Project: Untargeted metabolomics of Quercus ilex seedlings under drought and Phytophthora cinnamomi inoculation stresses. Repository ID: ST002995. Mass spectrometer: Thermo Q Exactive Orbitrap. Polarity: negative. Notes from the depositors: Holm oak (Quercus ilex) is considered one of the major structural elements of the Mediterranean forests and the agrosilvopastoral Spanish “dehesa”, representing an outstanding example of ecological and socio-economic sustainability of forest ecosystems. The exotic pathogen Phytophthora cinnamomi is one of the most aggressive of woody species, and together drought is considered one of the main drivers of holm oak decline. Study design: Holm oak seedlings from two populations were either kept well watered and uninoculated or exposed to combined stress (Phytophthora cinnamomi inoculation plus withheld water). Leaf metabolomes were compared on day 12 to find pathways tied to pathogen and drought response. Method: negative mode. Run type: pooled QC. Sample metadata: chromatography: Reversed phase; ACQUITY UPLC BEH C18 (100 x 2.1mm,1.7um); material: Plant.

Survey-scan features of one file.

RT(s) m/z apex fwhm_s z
586 113.024 6.0e5 13 -
586 633.379 5.9e5 2 -
587 112.421 7.1e5 8 -
588 101.934 3.1e6 11 -
588 669.348 1.4e6 5 1
588 99.926 8.1e5 42 -
589 144.923 3.2e6 4 -
589 315.253 8.5e5 2 -
589 198.931 6.5e5 208 -
592 89.024 7.8e5 6 -
593 241.072 8.3e5 31 -
594 144.923 3.1e6 3 -
594 112.989 2.8e6 42 -
595 113.554 8.2e5 6 -
595 447.143 5.4e5 13 -
596 295.227 2.2e6 3 1
597 333.135 3.5e6 3 1
597 101.934 2.9e6 4 -
597 401.122 1.1e6 3 -
598 112.982 3.2e6 13 -
598 113.556 8.2e5 3 -
598 89.024 7.5e5 26 -
599 144.923 3.2e6 11 -
599 669.348 7.0e5 4 1
599 365.140 5.6e5 5 1
600 101.934 2.9e6 5 -
601 166.993 4.1e6 20 -
601 857.339 1.8e6 3 -
601 248.947 6.9e5 21 -
601 711.335 6.8e5 3 -
601 279.163 6.1e5 6 -
601 925.326 5.0e5 3 -
602 266.919 1.8e6 75 -
602 379.155 1.5e6 13 1
602 492.353 6.8e5 2 -
604 113.555 1.1e6 6 -
604 112.420 1.1e6 4 -
604 450.358 5.6e5 3 -
605 613.280 1.3e6 2 1
605 419.301 7.4e5 3 -
606 562.314 4.2e6 3 1
606 630.302 8.6e5 3 -
606 323.168 5.5e5 21 -
607 474.262 2.7e6 2 -
607 773.336 9.2e5 3 -
607 433.218 6.0e5 5 -
607 293.049 5.6e5 26 -
608 471.347 3.6e6 3 1
608 539.334 1.8e6 3 -
608 517.352 1.5e6 3 -
608 365.230 1.3e6 3 -
609 78.959 1.6e6 11 -
609 91.460 4.6e5 4 -
610 611.283 1.4e6 2 -
610 549.283 1.2e6 2 -
610 645.257 1.1e6 3 1
611 212.911 1.7e6 62 -
612 248.080 3.3e6 32 2
612 577.268 2.8e6 3 1
612 593.272 2.8e6 3 1
612 630.302 1.2e6 3 -
612 113.555 1.0e6 5 -
612 112.420 1.0e6 5 -
612 279.163 7.7e5 3 -
612 428.207 7.0e5 3 -
612 277.184 6.5e5 6 -
613 474.262 3.1e6 5 -
613 113.024 6.2e5 26 -
613 112.990 2.6e6 24 -
613 377.161 1.2e6 2 -
613 128.949 8.1e5 188 -
614 997.516 6.9e5 5 1
614 445.143 5.1e5 13 -
615 723.380 4.2e6 2 1
615 791.367 1.2e6 2 -
615 471.347 9.6e5 3 -
615 517.352 6.1e5 3 -
616 695.286 1.5e6 3 -
616 611.283 1.2e6 3 -
616 539.334 7.9e5 4 -
616 607.322 5.3e5 3 -
616 277.217 4.8e5 6 -
617 553.262 2.0e6 5 1
617 99.926 8.7e5 28 -
618 101.934 3.3e6 19 -
618 112.982 3.2e6 6 -
618 299.259 2.9e6 3 1
618 249.149 2.6e6 3 -
618 461.159 2.2e6 13 1
618 78.959 1.6e6 4 -
618 899.463 6.1e5 5 1
618 455.142 5.1e5 12 1
618 367.246 5.0e5 3 -
618 279.163 2.1e6 3 -
618 379.155 1.5e6 7 1
618 529.146 1.1e6 13 1
618 431.219 6.2e5 2 -
618 597.133 5.2e5 12 1
618 447.143 4.6e5 7 -
619 113.556 6.6e5 7 -
619 325.200 4.5e5 11 -
620 564.330 1.5e6 2 -
620 593.272 1.3e6 4 1
621 723.380 2.9e6 3 -
621 478.390 1.4e6 3 1
622 78.959 1.6e6 6 -
622 476.278 1.6e6 3 -
622 421.187 8.1e5 2 -
622 112.982 3.7e6 10 -
622 144.923 3.6e6 26 -
622 112.982 3.3e6 6 -
622 519.368 1.4e6 4 1
623 101.934 3.3e6 15 -
623 587.356 1.1e6 4 -
623 277.184 4.6e5 4 -
624 629.315 1.2e6 2 1
624 431.220 7.5e5 4 -
625 113.554 9.4e5 4 -
625 112.420 9.2e5 11 -
625 175.024 7.7e5 4 -
625 883.468 6.4e5 5 -
626 564.330 2.6e6 3 1
626 476.278 2.2e6 5 -
626 421.226 2.0e6 4 1
626 113.555 8.9e5 8 -
626 89.024 6.9e5 164 -
626 465.213 4.8e5 3 -
627 407.187 5.0e5 16 -
630 441.252 2.7e6 3 -
630 112.993 5.2e5 19 -
630 277.184 5.1e5 4 -
631 767.367 1.3e6 5 -
631 505.301 1.2e6 3 -
631 487.291 8.0e5 4 1
631 519.368 7.4e5 3 -
631 587.356 5.3e5 3 -
631 291.200 6.0e5 4 -
632 112.982 3.0e6 8 -
632 78.959 1.7e6 10 -
632 485.278 1.2e6 3 -
632 113.554 8.0e5 12 -
632 112.420 7.8e5 17 -
632 595.288 5.0e5 3 -
633 271.228 7.2e5 2 -
634 113.556 6.6e5 2 -
635 725.395 8.0e5 7 -
635 566.345 4.3e6 3 1
635 112.419 7.0e5 5 -
635 634.333 6.9e5 2 -
636 478.293 7.7e5 2 -
636 519.368 7.4e5 3 -
637 112.421 5.2e5 7 -
637 327.190 4.9e5 7 -
638 523.339 3.7e6 3 -
638 591.327 1.5e6 2 -
639 563.343 2.1e6 2 1
640 101.934 3.2e6 9 -
640 131.944 1.7e6 199 1
640 537.327 1.5e6 3 -
640 361.166 1.2e6 3 -
640 549.244 8.6e5 2 -
640 566.345 3.4e6 2 -
640 463.291 1.0e6 5 1
640 433.235 5.2e5 4 -
640 698.909 4.9e5 3 -
641 478.293 7.8e5 5 -
642 271.228 1.2e6 3 -
644 112.982 3.0e6 21 -
644 455.352 4.6e5 4 1
646 101.934 3.5e6 6 -
648 555.283 2.4e6 3 1
648 353.215 1.9e6 12 1
648 549.244 9.9e5 2 -
648 113.555 7.8e5 22 -
652 101.934 3.4e6 4 -
652 483.272 3.2e6 3 1
653 112.421 6.4e5 8 -
653 112.982 2.8e6 12 -
654 623.271 4.9e5 3 -
655 555.283 3.2e6 3 1
655 455.250 7.2e5 4 1
655 299.259 4.4e5 4 -
656 101.934 3.4e6 4 -
657 396.217 2.2e6 3 -
657 99.926 9.2e5 118 -
657 581.299 6.1e5 4 -
657 337.205 4.0e6 4 1
657 571.288 2.0e6 4 1
658 98.939 1.0e6 145 -
658 407.187 7.4e5 7 1
658 116.921 7.4e5 137 -
659 101.934 3.6e6 19 -
659 478.293 7.2e5 3 -
659 132.942 5.0e5 181 -
660 144.923 4.4e6 40 -
660 145.923 5.3e5 59 -
661 367.230 7.9e5 16 1
661 469.265 5.3e5 6 1
661 483.272 2.1e6 4 -
662 737.565 2.7e6 2 -
662 112.982 2.4e6 9 -
662 669.578 2.4e6 2 1
662 755.524 1.1e6 2 -
663 113.555 8.2e5 15 -
663 328.903 8.1e5 60 -
664 112.420 8.0e5 9 -
664 581.299 7.6e5 3 -
664 396.890 4.8e5 171 -
665 377.272 3.6e6 16 1
665 112.982 3.2e6 10 -
665 113.557 7.1e5 8 -
666 78.959 2.0e6 32 -
666 459.326 1.0e6 2 -
667 381.231 2.0e6 4 1
670 577.275 8.5e5 4 1
670 132.923 6.3e5 183 -
670 645.263 4.4e5 3 -
671 417.210 5.8e5 16 1
673 391.288 1.3e6 23 1
673 425.257 9.6e5 5 1
674 112.420 8.0e5 13 -
674 374.905 5.0e5 178 -
675 112.982 2.4e6 15 -
675 102.932 9.6e5 152 -
675 129.936 6.3e5 166 -
677 144.923 3.7e6 6 -
677 101.934 3.1e6 7 -
679 112.982 2.2e6 4 -
679 459.326 5.2e5 3 -
681 489.277 5.6e5 4 -
682 113.555 8.3e5 11 -
682 112.420 8.2e5 15 -
684 112.981 2.4e6 8 -
685 505.332 1.1e6 3 -
685 573.319 8.7e5 3 -
686 113.554 4.7e5 6 -
688 473.282 7.7e5 4 -
689 144.923 3.1e6 48 -
691 321.210 1.7e6 6 1
691 459.326 6.1e5 5 1
692 430.928 6.9e5 146 1
692 113.555 5.5e5 17 -
694 656.884 1.5e6 138 -
697 449.312 7.1e5 5 -
697 362.940 1.5e6 144 -
698 650.867 1.8e6 138 -
698 498.915 4.7e5 138 -
700 520.909 4.0e6 144 -
701 718.854 1.2e6 138 -
702 588.897 2.6e6 142 -
703 792.859 5.0e5 121 -
705 724.871 9.3e5 133 -
707 112.419 4.7e5 4 -
707 854.830 4.3e5 126 -
708 112.982 2.3e6 10 -
709 786.842 7.2e5 137 -
709 385.938 6.5e5 147 -
710 311.934 4.6e5 169 -
710 112.982 2.3e6 17 -
712 446.905 4.2e6 149 -
713 721.570 8.1e5 3 -
713 653.583 7.7e5 3 -
714 383.353 5.6e5 3 -
716 113.555 8.2e5 16 -
716 112.420 8.1e5 19 -
717 582.880 2.4e6 142 -
718 491.359 2.6e6 6 1
719 559.346 8.9e5 6 1
721 112.982 2.5e6 20 -
721 379.921 5.4e5 145 -
722 514.892 3.4e6 145 -
723 882.776 4.7e5 98 -
728 112.421 6.2e5 8 -
729 519.405 1.5e6 3 -
729 473.399 7.5e5 3 -
729 587.392 4.8e5 4 -
735 112.420 8.3e5 12 -
735 712.837 5.5e5 126 -
735 521.913 4.5e5 129 -
736 112.981 2.5e6 9 -
736 238.931 6.4e5 234 -
737 113.554 5.3e5 11 -
737 662.852 4.5e5 85 -
740 112.981 2.6e6 14 -
740 368.906 4.9e5 109 -
740 294.953 1.6e6 161 -
740 112.420 8.4e5 6 -
744 113.555 9.5e5 10 -
745 112.982 2.7e6 18 -
747 306.919 7.7e5 235 -
747 447.909 4.5e5 116 -
750 752.819 4.9e5 100 -
753 232.932 5.4e5 111 -
755 814.789 6.1e5 91 -
756 113.554 6.9e5 7 -
758 588.847 1.1e6 106 -
759 181.976 8.3e5 171 -
759 548.857 6.0e5 102 -
760 78.959 3.6e6 37 -
760 458.888 3.2e6 117 -
760 112.982 2.8e6 18 -
760 227.966 4.4e5 89 -
761 112.419 8.1e5 3 -
761 616.844 7.9e5 102 -
762 113.555 9.2e5 7 -
762 112.421 8.7e5 11 -
762 368.919 5.0e5 85 -
763 99.006 1.1e6 197 -
763 746.802 8.5e5 102 -
763 610.826 7.5e5 90 -
763 668.816 5.9e5 79 -
764 214.934 5.8e5 123 -
766 112.982 3.0e6 16 -
766 542.839 6.0e5 94 -
767 526.875 2.1e6 112 -
767 374.885 1.4e6 89 -
767 594.812 7.2e5 73 -
767 684.832 6.7e5 100 -
768 300.931 2.8e6 124 -
768 520.858 1.8e6 114 -
769 226.966 3.1e6 128 -
769 464.854 8.2e5 87 -
769 510.859 6.3e5 76 -
769 662.800 5.3e5 57 -
770 159.979 1.0e6 83 -
771 300.919 4.8e5 108 -
772 442.872 1.2e6 87 -
772 678.814 9.6e5 103 -
772 532.841 8.8e5 81 -
772 656.835 6.0e5 101 -
772 144.999 5.8e5 82 -
772 86.986 5.4e5 65 -
773 594.863 1.1e6 107 -
774 228.963 4.9e5 82 -
775 600.829 7.9e5 72 -
776 284.916 2.7e6 91 -
776 527.446 2.2e6 4 1
776 352.903 1.7e6 77 -
776 306.897 1.0e6 74 -
776 426.856 4.6e5 52 -
777 186.939 9.2e5 114 -
779 129.976 1.2e6 101 -
779 396.866 6.6e5 80 -
781 260.916 9.8e5 133 -
783 192.928 7.7e5 336 -
783 672.798 4.9e5 15 -
784 452.871 2.5e6 111 -
784 526.824 8.9e5 64 -
784 458.837 8.7e5 45 -
784 644.850 7.9e5 120 -
785 78.959 4.4e6 5 -
785 384.884 3.5e6 102 1
785 132.868 2.2e6 25 -
785 362.902 1.0e6 49 -
785 390.850 9.6e5 57 -
785 178.949 8.0e5 17 -
785 588.795 4.4e5 12 -
786 316.896 4.5e6 76 1
786 160.976 2.1e6 152 -
786 446.854 1.3e6 13 -
786 576.863 1.2e6 25 1
786 514.841 1.1e6 11 -
786 113.556 7.4e5 4 -
786 210.950 4.6e5 89 -
787 440.888 2.2e6 11 1
787 508.875 1.5e6 11 1
787 402.884 1.1e6 121 -
787 310.880 1.1e6 13 -
787 394.890 7.1e5 167 -
787 582.830 6.8e5 17 -
787 204.030 5.1e5 132 -
787 404.882 5.0e5 141 1
787 288.936 4.3e5 19 -
788 372.901 2.0e6 13 1
788 134.865 1.3e6 15 -
788 378.867 1.2e6 12 -
788 368.867 9.6e5 18 -
788 326.903 6.5e5 17 -
788 322.862 6.4e5 16 -
788 520.807 5.8e5 12 -
788 146.923 5.6e5 122 -
788 146.997 4.6e5 146 -
788 420.839 4.3e5 15 -
788 570.846 4.3e5 10 -
788 294.914 2.6e6 19 -
788 300.880 9.7e5 15 -
788 190.891 8.8e5 10 -
788 146.901 6.9e5 11 -
788 452.820 5.7e5 14 -
788 136.863 5.5e5 17 -
788 402.833 4.3e5 10 -
789 304.914 2.9e6 14 -
789 198.922 2.3e6 12 -
789 328.880 1.0e6 12 -
789 334.897 1.0e6 17 -
789 173.926 9.8e5 15 -
789 188.894 9.5e5 13 -
789 144.904 7.3e5 14 -
789 336.895 5.3e5 10 -
789 400.857 4.3e5 11 -
